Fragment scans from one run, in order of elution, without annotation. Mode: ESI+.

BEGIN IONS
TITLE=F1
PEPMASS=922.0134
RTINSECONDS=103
305.1206 35
644.0047 76
677.9867 54
789.8627 58
789.9993 54
834.8475 36
922.0097 999
END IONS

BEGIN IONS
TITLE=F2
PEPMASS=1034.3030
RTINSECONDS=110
267.0409 54
301.1463 140
413.2648 999
414.2700 218
415.2674 57
END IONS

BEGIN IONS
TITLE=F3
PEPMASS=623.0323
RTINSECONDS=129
289.9430 69
331.9546 126
351.9579 95
393.9709 245
413.9761 123
415.9709 146
455.9868 231
457.9838 74
475.9942 267
477.9889 386
540.0063 999
541.0144 109
558.0175 354
623.0324 908
END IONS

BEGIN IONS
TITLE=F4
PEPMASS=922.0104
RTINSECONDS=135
461.1096 29
474.8964 32
563.9235 32
789.9855 30
911.9545 29
922.0124 999
END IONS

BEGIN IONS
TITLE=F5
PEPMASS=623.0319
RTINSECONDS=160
331.9565 129
351.9601 69
353.9583 53
393.9680 183
413.9745 144
415.9687 137
455.9881 225
457.9823 79
475.9942 263
477.9899 369
540.0058 872
541.0071 126
558.0179 342
623.0318 999
END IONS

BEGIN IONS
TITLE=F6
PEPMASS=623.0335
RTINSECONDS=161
289.9404 100
331.9515 143
351.9610 116
393.9691 275
413.9740 175
415.9709 180
455.9865 232
457.9770 79
475.9942 269
477.9889 408
540.0076 999
541.0066 138
558.0166 378
623.0334 919
END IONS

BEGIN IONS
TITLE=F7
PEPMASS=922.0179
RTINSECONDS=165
298.1370 36
301.0739 217
643.9543 35
644.0065 36
789.9953 48
922.0160 999
END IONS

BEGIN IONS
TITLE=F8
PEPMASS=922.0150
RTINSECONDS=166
240.0365 33
301.0724 49
510.8037 31
626.3896 36
643.9915 37
677.9718 34
789.9813 31
922.0110 999
END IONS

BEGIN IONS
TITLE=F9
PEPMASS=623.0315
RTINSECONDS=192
289.9425 97
331.9526 129
351.9601 90
393.9715 246
413.9761 171
415.9710 126
455.9913 233
457.9856 80
475.9914 229
477.9889 394
540.0052 999
541.0104 124
558.0138 293
623.0335 851
END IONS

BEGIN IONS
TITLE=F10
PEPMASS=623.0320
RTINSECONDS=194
289.9421 75
331.9524 129
349.9620 62
351.9600 93
393.9703 238
413.9750 143
415.9702 160
455.9874 222
475.9941 257
477.9911 422
540.0073 999
541.0135 131
558.0197 378
623.0326 931
END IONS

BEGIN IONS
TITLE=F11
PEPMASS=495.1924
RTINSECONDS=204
226.0703 110
227.1216 54
229.0942 65
240.0802 60
241.0977 424
242.0950 90
255.1123 999
256.0938 54
256.1235 130
257.1212 93
283.1061 476
284.1146 185
301.1172 300
319.1190 55
END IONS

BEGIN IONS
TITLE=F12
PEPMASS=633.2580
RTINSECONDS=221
184.0702 56
227.0748 40
227.1210 35
241.0937 99
242.1068 35
255.1119 999
256.1161 159
257.1251 44
273.1186 31
283.1061 270
284.1120 39
301.1157 908
302.1211 145
303.1338 41
END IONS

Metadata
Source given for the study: animalia
Mass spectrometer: maXis
Preparation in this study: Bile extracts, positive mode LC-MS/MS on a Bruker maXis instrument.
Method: positive mode LC-MS/MS, maXis
Material: bile
Study: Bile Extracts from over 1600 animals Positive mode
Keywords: Bile Acids, Animals, Bile Salts
